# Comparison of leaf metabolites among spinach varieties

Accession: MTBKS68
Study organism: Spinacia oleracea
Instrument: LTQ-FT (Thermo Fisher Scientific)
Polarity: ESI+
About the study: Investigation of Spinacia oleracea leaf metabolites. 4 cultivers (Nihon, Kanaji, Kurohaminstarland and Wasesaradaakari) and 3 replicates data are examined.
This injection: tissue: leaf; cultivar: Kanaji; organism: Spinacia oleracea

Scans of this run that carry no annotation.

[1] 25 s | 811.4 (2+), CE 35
666.2 [19] | 666.9 [4] | 680.2 [60] | 681.0 [16] | 722.7 [16] | 723.4 [4] | 727.7 [6] | 728.3 [4] | 736.4 [42] | 737.0 [100] | 737.9 [4] | 787.8 [6] | 788.6 [20] | 793.2 [5] | 794.0 [9] | 1065.6 [6] | 1066.5 [8] | 1164.5 [12] | 1165.5 [17] | 1166.5 [6] | 1221.5 [5] | 1222.5 [8]

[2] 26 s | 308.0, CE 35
175.1 [8] | 180.2 [2] | 202.1 [26] | 208.1 [8] | 209.1 [8] | 216.2 [2] | 238.0 [2] | 244.1 [90] | 245.1 [12] | 266.1 [48] | 280.0 [100]

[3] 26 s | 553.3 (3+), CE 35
425.7 [23] | 451.3 [36] | 457.0 [38] | 481.4 [32] | 529.8 [18] | 533.7 [29] | 538.2 [20] | 539.0 [18] | 541.8 [58] | 575.5 [60] | 621.9 [54] | 630.4 [19] | 632.0 [100] | 676.5 [53] | 681.5 [19] | 690.3 [85] | 691.0 [92] | 701.6 [39] | 733.0 [50] | 738.3 [17] | 746.9 [29] | 821.1 [17]

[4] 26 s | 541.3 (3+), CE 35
481.9 [2] | 491.3 [11] | 497.7 [3] | 509.7 [11] | 525.7 [7] | 582.8 [2] | 680.0 [6] | 736.6 [100]

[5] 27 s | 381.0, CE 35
312.0 [44] | 313.0 [100]

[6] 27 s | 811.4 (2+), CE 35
666.1 [14] | 666.8 [4] | 680.2 [53] | 680.9 [12] | 722.4 [3] | 723.0 [13] | 728.0 [7] | 736.7 [100] | 737.4 [27] | 787.9 [4] | 788.5 [17] | 793.2 [5] | 794.0 [7] | 801.7 [3] | 1065.5 [5] | 1066.5 [8] | 1164.6 [11] | 1165.5 [17] | 1166.5 [7] | 1221.5 [4] | 1222.5 [7] | 1223.6 [3]

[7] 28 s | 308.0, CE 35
175.1 [8] | 180.2 [4] | 202.1 [28] | 208.1 [7] | 209.2 [9] | 216.0 [2] | 238.0 [4] | 244.0 [95] | 245.0 [14] | 266.0 [54] | 280.0 [100]

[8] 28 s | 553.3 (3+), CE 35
425.9 [16] | 451.3 [14] | 457.1 [22] | 498.3 [11] | 527.6 [16] | 533.6 [21] | 538.1 [12] | 541.6 [22] | 542.5 [12] | 575.5 [25] | 621.9 [28] | 630.4 [11] | 631.7 [26] | 632.4 [33] | 676.3 [13] | 677.1 [27] | 681.7 [14] | 690.5 [100] | 691.3 [14] | 701.3 [16] | 733.1 [27] | 820.8 [11]

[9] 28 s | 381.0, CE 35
312.0 [34] | 313.0 [100]

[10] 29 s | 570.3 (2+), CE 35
408.3 [3] | 449.1 [3] | 483.1 [7] | 492.0 [7] | 506.1 [8] | 539.6 [5] | 541.5 [100] | 542.4 [9] | 561.5 [13] | 562.4 [2]

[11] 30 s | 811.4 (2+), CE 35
308.3 [4] | 666.2 [15] | 666.9 [4] | 679.8 [10] | 680.5 [51] | 681.4 [3] | 722.9 [18] | 727.8 [5] | 728.6 [6] | 736.7 [100] | 737.5 [28] | 788.5 [24] | 793.3 [6] | 794.0 [9] | 995.4 [4] | 1065.5 [5] | 1066.5 [9] | 1164.5 [9] | 1165.5 [19] | 1166.6 [8] | 1221.6 [4] | 1222.5 [11]

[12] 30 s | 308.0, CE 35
175.1 [9] | 180.2 [4] | 202.1 [32] | 208.2 [9] | 209.2 [10] | 223.1 [2] | 238.1 [2] | 244.1 [84] | 245.1 [12] | 266.0 [49] | 280.0 [100]

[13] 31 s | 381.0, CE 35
311.9 [31] | 312.9 [100]

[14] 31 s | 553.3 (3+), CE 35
425.9 [28] | 451.4 [35] | 460.8 [19] | 466.6 [29] | 481.0 [24] | 489.4 [22] | 490.7 [19] | 533.6 [25] | 534.3 [20] | 538.5 [34] | 541.8 [72] | 575.5 [61] | 621.9 [31] | 632.0 [61] | 676.2 [40] | 676.9 [27] | 680.5 [19] | 690.5 [100] | 691.3 [21] | 701.5 [31] | 733.4 [27] | 747.0 [25]

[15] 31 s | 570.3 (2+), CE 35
408.5 [2] | 449.1 [3] | 483.1 [5] | 492.0 [5] | 506.0 [8] | 539.6 [7] | 541.5 [100] | 542.4 [12] | 561.6 [15]

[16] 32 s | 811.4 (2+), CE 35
308.2 [3] | 665.8 [3] | 666.4 [13] | 680.2 [54] | 681.0 [19] | 681.9 [4] | 723.0 [17] | 724.0 [3] | 727.8 [4] | 736.8 [100] | 737.5 [35] | 788.5 [25] | 793.7 [13] | 995.5 [5] | 1065.4 [4] | 1066.3 [10] | 1164.5 [8] | 1165.5 [20] | 1166.5 [9] | 1221.5 [4] | 1222.5 [8] | 1223.7 [5]

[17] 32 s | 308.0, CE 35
175.1 [6] | 180.1 [3] | 202.1 [23] | 208.2 [6] | 209.1 [8] | 216.1 [2] | 238.1 [4] | 244.1 [80] | 245.1 [13] | 266.0 [49] | 280.0 [100]

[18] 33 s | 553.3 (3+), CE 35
425.8 [24] | 451.3 [14] | 457.0 [23] | 468.0 [14] | 481.1 [19] | 529.5 [14] | 533.8 [19] | 541.4 [18] | 542.2 [25] | 575.2 [33] | 575.8 [23] | 583.3 [15] | 621.7 [13] | 622.4 [18] | 632.0 [75] | 676.3 [27] | 677.0 [25] | 690.5 [100] | 691.4 [16] | 701.5 [25] | 733.1 [30] | 746.8 [15]

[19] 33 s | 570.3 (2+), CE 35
408.4 [4] | 448.8 [2] | 483.1 [5] | 492.0 [6] | 505.9 [6] | 539.6 [4] | 541.5 [100] | 542.3 [10] | 561.5 [13] | 562.4 [3]

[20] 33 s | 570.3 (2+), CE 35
408.2 [2] | 449.0 [2] | 483.1 [5] | 491.8 [3] | 506.0 [7] | 539.5 [8] | 541.5 [100] | 548.3 [2] | 561.5 [13]

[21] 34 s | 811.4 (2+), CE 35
308.2 [2] | 666.1 [13] | 667.0 [2] | 680.1 [55] | 680.9 [8] | 722.4 [7] | 723.1 [10] | 728.1 [5] | 736.6 [100] | 737.4 [14] | 788.1 [18] | 788.9 [4] | 793.5 [8] | 801.7 [4] | 994.5 [4] | 1065.5 [8] | 1066.5 [4] | 1164.5 [16] | 1165.6 [11] | 1166.5 [3] | 1221.5 [6] | 1222.6 [5]

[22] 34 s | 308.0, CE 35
175.1 [9] | 180.2 [3] | 202.1 [31] | 208.2 [7] | 209.1 [9] | 223.1 [3] | 238.1 [3] | 244.1 [88] | 245.1 [14] | 265.9 [38] | 280.0 [100]

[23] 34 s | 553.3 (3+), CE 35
425.9 [13] | 457.1 [14] | 460.8 [9] | 473.8 [15] | 482.1 [8] | 490.9 [10] | 499.0 [10] | 520.1 [16] | 527.6 [16] | 533.0 [9] | 538.7 [12] | 541.8 [32] | 547.7 [9] | 575.2 [16] | 621.9 [18] | 631.9 [30] | 676.4 [22] | 677.7 [8] | 690.5 [100] | 701.6 [13] | 733.2 [33] | 747.0 [16]

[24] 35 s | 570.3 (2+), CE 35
449.1 [2] | 483.0 [6] | 492.0 [6] | 505.8 [7] | 539.6 [7] | 541.5 [100] | 548.5 [3] | 561.5 [13]

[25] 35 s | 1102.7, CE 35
339.3 [7] | 340.1 [4] | 372.4 [3] | 485.2 [9] | 486.3 [19] | 487.4 [7] | 504.6 [9] | 515.3 [3] | 607.4 [6] | 608.3 [4] | 647.3 [17] | 648.3 [22] | 665.3 [63] | 666.3 [100] | 745.9 [7] | 835.4 [7] | 892.4 [9] | 893.4 [4] | 971.4 [13] | 989.4 [8] | 1044.3 [23] | 1084.5 [38]

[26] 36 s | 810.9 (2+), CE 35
308.2 [3] | 666.0 [17] | 666.9 [2] | 680.0 [53] | 681.1 [3] | 722.4 [10] | 723.1 [7] | 727.7 [7] | 736.5 [100] | 737.4 [5] | 787.8 [11] | 788.6 [11] | 793.2 [9] | 994.4 [4] | 1065.4 [7] | 1066.5 [4] | 1164.5 [17] | 1165.5 [9] | 1221.5 [8] | 1222.5 [4]

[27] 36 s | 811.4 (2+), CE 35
665.8 [8] | 666.5 [11] | 680.1 [54] | 680.9 [10] | 722.3 [5] | 723.0 [12] | 727.7 [4] | 736.6 [100] | 737.4 [21] | 787.8 [7] | 788.6 [18] | 793.2 [8] | 794.0 [7] | 801.8 [4] | 994.4 [4] | 1065.5 [7] | 1066.5 [6] | 1164.5 [16] | 1165.5 [13] | 1166.6 [4] | 1221.5 [5] | 1222.5 [6]

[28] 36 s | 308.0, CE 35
175.1 [8] | 180.0 [3] | 202.0 [28] | 208.1 [7] | 209.1 [8] | 223.1 [2] | 238.1 [3] | 244.0 [76] | 245.2 [12] | 266.0 [47] | 280.0 [100]

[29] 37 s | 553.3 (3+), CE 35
425.8 [34] | 451.5 [28] | 457.0 [42] | 460.8 [24] | 468.1 [38] | 481.3 [39] | 489.8 [24] | 498.3 [26] | 533.6 [36] | 536.4 [24] | 538.2 [35] | 541.7 [61] | 547.4 [30] | 575.4 [40] | 621.9 [33] | 632.1 [70] | 676.5 [69] | 681.9 [44] | 690.3 [100] | 690.9 [94] | 701.7 [42] | 732.8 [42]

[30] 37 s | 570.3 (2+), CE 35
408.3 [3] | 483.0 [5] | 492.0 [6] | 506.0 [6] | 539.6 [5] | 541.5 [100] | 548.4 [3] | 561.4 [11] | 562.0 [5]

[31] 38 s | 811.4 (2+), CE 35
308.2 [3] | 666.4 [14] | 680.2 [42] | 680.9 [18] | 722.8 [16] | 723.6 [4] | 727.7 [3] | 728.5 [6] | 736.7 [100] | 737.5 [33] | 780.0 [2] | 788.4 [17] | 793.5 [12] | 802.0 [3] | 1065.3 [2] | 1066.5 [10] | 1164.5 [8] | 1165.5 [20] | 1166.5 [4] | 1222.6 [9] | 1223.7 [3]

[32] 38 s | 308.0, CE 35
175.0 [10] | 180.1 [3] | 202.0 [29] | 208.1 [7] | 209.2 [8] | 238.1 [3] | 244.1 [81] | 245.2 [12] | 266.0 [45] | 280.0 [100]

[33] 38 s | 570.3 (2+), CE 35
408.4 [3] | 483.0 [6] | 492.1 [4] | 505.7 [5] | 506.4 [3] | 539.6 [5] | 541.5 [100] | 561.5 [14]

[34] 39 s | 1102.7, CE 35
339.4 [6] | 372.4 [4] | 457.3 [4] | 485.2 [21] | 486.2 [11] | 487.2 [7] | 607.1 [9] | 608.3 [11] | 633.3 [4] | 647.3 [26] | 648.3 [37] | 665.2 [74] | 666.2 [100] | 835.4 [5] | 892.2 [8] | 893.2 [9] | 971.3 [8] | 989.3 [4] | 1043.6 [8] | 1044.4 [18] | 1074.7 [6] | 1084.5 [51]

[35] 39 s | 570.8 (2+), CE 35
449.0 [2] | 483.1 [6] | 492.0 [6] | 506.0 [7] | 539.6 [6] | 541.5 [100] | 542.4 [10] | 561.5 [13]

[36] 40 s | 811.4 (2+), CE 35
666.1 [12] | 667.0 [3] | 680.2 [46] | 681.0 [19] | 722.7 [13] | 723.5 [5] | 727.9 [7] | 736.3 [14] | 737.0 [100] | 737.9 [10] | 788.5 [24] | 793.6 [10] | 794.5 [4] | 995.4 [3] | 1065.6 [5] | 1066.5 [6] | 1067.5 [3] | 1164.5 [8] | 1165.5 [14] | 1166.6 [7] | 1221.5 [4] | 1222.5 [7]

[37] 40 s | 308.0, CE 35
175.1 [9] | 180.2 [3] | 202.0 [32] | 208.1 [7] | 209.1 [10] | 223.2 [3] | 238.1 [3] | 244.1 [89] | 245.1 [14] | 265.9 [50] | 280.0 [100]

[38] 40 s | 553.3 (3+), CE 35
425.8 [28] | 436.2 [12] | 468.4 [16] | 498.5 [15] | 524.3 [24] | 532.1 [17] | 538.3 [14] | 542.2 [33] | 575.6 [37] | 598.8 [15] | 622.1 [17] | 623.2 [12] | 631.8 [15] | 632.6 [11] | 638.9 [16] | 676.4 [12] | 682.3 [17] | 690.5 [100] | 701.4 [25] | 732.7 [19] | 733.6 [12] | 821.1 [19]

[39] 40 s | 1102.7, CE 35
340.2 [7] | 372.4 [8] | 485.3 [17] | 486.3 [18] | 487.4 [8] | 504.2 [6] | 514.3 [7] | 607.2 [8] | 608.4 [10] | 647.6 [35] | 648.3 [28] | 665.3 [58] | 666.3 [100] | 746.6 [6] | 892.4 [10] | 893.3 [8] | 971.5 [10] | 989.7 [8] | 1044.0 [9] | 1044.6 [23] | 1084.1 [8] | 1084.7 [42]

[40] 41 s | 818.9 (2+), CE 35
472.1 [7] | 665.9 [14] | 680.0 [60] | 722.5 [13] | 736.6 [70] | 744.2 [10] | 777.7 [31] | 778.5 [28] | 786.6 [100] | 787.5 [10] | 800.6 [10] | 801.7 [14] | 994.4 [10] | 995.5 [6] | 1065.4 [13] | 1066.4 [8] | 1164.5 [33] | 1165.5 [23] | 1221.5 [13] | 1222.5 [9] | 1358.5 [6] | 1359.5 [6]

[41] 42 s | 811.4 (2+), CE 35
308.3 [4] | 666.2 [16] | 666.9 [4] | 680.2 [60] | 681.0 [15] | 722.5 [6] | 723.1 [16] | 728.5 [4] | 736.8 [100] | 737.5 [28] | 788.5 [27] | 793.6 [11] | 994.4 [3] | 995.5 [5] | 1065.4 [4] | 1066.4 [8] | 1164.7 [11] | 1165.5 [21] | 1166.6 [6] | 1221.6 [4] | 1222.5 [8] | 1223.5 [4]

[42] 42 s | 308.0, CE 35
175.1 [7] | 180.2 [3] | 202.1 [27] | 208.2 [8] | 209.2 [7] | 237.9 [4] | 244.1 [80] | 245.1 [13] | 265.9 [52] | 279.9 [100]

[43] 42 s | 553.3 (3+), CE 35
425.9 [23] | 451.3 [22] | 457.0 [18] | 481.4 [15] | 490.4 [14] | 529.5 [23] | 532.4 [26] | 533.5 [42] | 541.8 [59] | 575.2 [31] | 576.1 [30] | 583.4 [14] | 621.7 [30] | 631.9 [83] | 668.1 [17] | 676.3 [42] | 681.6 [14] | 690.3 [100] | 690.9 [36] | 691.5 [22] | 733.0 [28] | 747.0 [19]

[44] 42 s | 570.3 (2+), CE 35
482.9 [4] | 491.9 [4] | 505.7 [5] | 539.3 [5] | 540.0 [3] | 541.5 [100] | 548.3 [2] | 561.3 [8] | 561.9 [4]

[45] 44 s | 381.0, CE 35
312.0 [32] | 313.0 [100]

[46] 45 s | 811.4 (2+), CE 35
308.2 [3] | 456.2 [3] | 666.4 [12] | 680.2 [52] | 680.9 [12] | 714.5 [2] | 722.9 [9] | 728.2 [15] | 736.3 [11] | 737.0 [100] | 738.1 [8] | 788.6 [26] | 793.8 [10] | 802.1 [4] | 995.7 [2] | 1065.6 [4] | 1066.5 [5] | 1164.6 [10] | 1165.5 [14] | 1166.5 [8] | 1221.5 [3] | 1222.6 [6]

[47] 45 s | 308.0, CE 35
175.1 [6] | 180.1 [3] | 202.0 [31] | 208.1 [7] | 209.2 [8] | 216.1 [3] | 223.0 [3] | 238.1 [2] | 244.1 [90] | 245.1 [13] | 266.0 [48] | 280.0 [100]

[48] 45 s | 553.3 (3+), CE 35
425.9 [38] | 451.4 [22] | 457.1 [26] | 460.7 [24] | 468.1 [20] | 481.0 [27] | 504.9 [20] | 529.6 [30] | 533.6 [40] | 538.3 [25] | 541.9 [63] | 547.3 [26] | 575.4 [61] | 622.0 [35] | 632.0 [94] | 676.6 [39] | 681.9 [30] | 690.3 [90] | 691.0 [100] | 701.5 [46] | 733.1 [36] | 747.0 [31]

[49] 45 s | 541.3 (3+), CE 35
482.1 [2] | 491.3 [12] | 497.9 [5] | 509.7 [8] | 525.7 [4] | 680.0 [5] | 736.5 [100] | 737.4 [3]

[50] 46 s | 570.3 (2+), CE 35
408.3 [2] | 483.0 [5] | 492.0 [5] | 506.0 [6] | 539.6 [8] | 541.5 [100] | 542.3 [11] | 561.5 [14]

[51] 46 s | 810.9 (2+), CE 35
308.2 [4] | 666.1 [19] | 666.9 [5] | 679.8 [56] | 680.4 [34] | 722.5 [18] | 727.3 [4] | 728.1 [7] | 736.3 [100] | 736.9 [68] | 788.1 [27] | 788.9 [4] | 793.2 [13] | 793.8 [4] | 994.4 [5] | 1065.5 [13] | 1066.4 [6] | 1164.5 [28] | 1165.5 [14] | 1166.5 [4] | 1221.6 [14] | 1222.7 [5]

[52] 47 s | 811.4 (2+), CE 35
666.2 [13] | 667.0 [3] | 680.2 [46] | 681.0 [12] | 722.8 [13] | 723.5 [4] | 728.2 [6] | 736.9 [100] | 737.9 [4] | 788.3 [17] | 789.0 [7] | 793.2 [3] | 793.9 [5] | 994.3 [3] | 995.4 [4] | 1065.5 [3] | 1066.4 [6] | 1164.6 [9] | 1165.6 [12] | 1166.5 [5] | 1221.5 [3] | 1222.4 [6]

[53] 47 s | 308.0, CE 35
175.1 [6] | 180.1 [3] | 202.1 [25] | 208.2 [7] | 209.2 [7] | 216.1 [3] | 223.1 [2] | 238.1 [3] | 244.1 [82] | 245.1 [16] | 266.0 [53] | 280.0 [100]

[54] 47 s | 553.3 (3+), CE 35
425.8 [15] | 451.6 [11] | 457.0 [12] | 473.8 [12] | 489.9 [11] | 533.5 [13] | 538.5 [16] | 541.9 [41] | 575.5 [43] | 583.2 [12] | 622.0 [29] | 623.0 [12] | 632.0 [62] | 676.5 [32] | 677.5 [13] | 682.0 [23] | 690.5 [100] | 691.4 [17] | 701.4 [20] | 702.1 [13] | 733.0 [30] | 746.9 [13]

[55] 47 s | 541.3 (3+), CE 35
491.4 [12] | 497.8 [4] | 509.6 [7] | 525.5 [4] | 582.6 [3] | 679.8 [4] | 680.5 [3] | 736.5 [100] | 737.4 [4]

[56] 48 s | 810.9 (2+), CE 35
308.2 [4] | 439.3 [3] | 538.1 [3] | 666.1 [22] | 680.1 [85] | 722.6 [22] | 727.3 [3] | 728.0 [6] | 736.4 [100] | 737.0 [54] | 787.9 [17] | 788.5 [13] | 792.8 [4] | 793.5 [11] | 994.5 [6] | 995.6 [3] | 1065.3 [9] | 1066.5 [8] | 1164.5 [24] | 1165.5 [10] | 1221.5 [13] | 1222.4 [7]

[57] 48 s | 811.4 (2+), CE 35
308.1 [2] | 666.3 [14] | 679.8 [11] | 680.5 [49] | 681.4 [2] | 722.9 [13] | 727.8 [6] | 736.9 [100] | 737.9 [6] | 788.5 [18] | 793.6 [9] | 995.4 [3] | 1065.4 [4] | 1066.5 [6] | 1164.5 [6] | 1165.5 [15] | 1166.5 [4] | 1221.5 [3] | 1222.5 [6]

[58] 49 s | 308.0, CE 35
175.2 [9] | 180.2 [3] | 202.0 [30] | 208.1 [8] | 209.2 [8] | 216.2 [2] | 238.1 [3] | 244.1 [88] | 245.1 [12] | 265.9 [50] | 280.0 [100]

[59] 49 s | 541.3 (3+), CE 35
456.3 [2] | 491.3 [12] | 497.6 [4] | 498.4 [3] | 509.6 [7] | 524.9 [3] | 525.8 [5] | 582.8 [3] | 679.8 [4] | 736.5 [100] | 737.4 [6]

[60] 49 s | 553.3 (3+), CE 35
426.1 [29] | 427.5 [26] | 461.1 [26] | 468.0 [35] | 473.7 [48] | 499.6 [31] | 504.7 [25] | 519.9 [35] | 525.2 [26] | 528.0 [53] | 533.3 [45] | 547.4 [57] | 548.0 [33] | 575.8 [62] | 576.9 [26] | 621.8 [69] | 667.9 [32] | 681.9 [34] | 690.6 [100] | 702.4 [51] | 746.8 [29] | 821.0 [48]
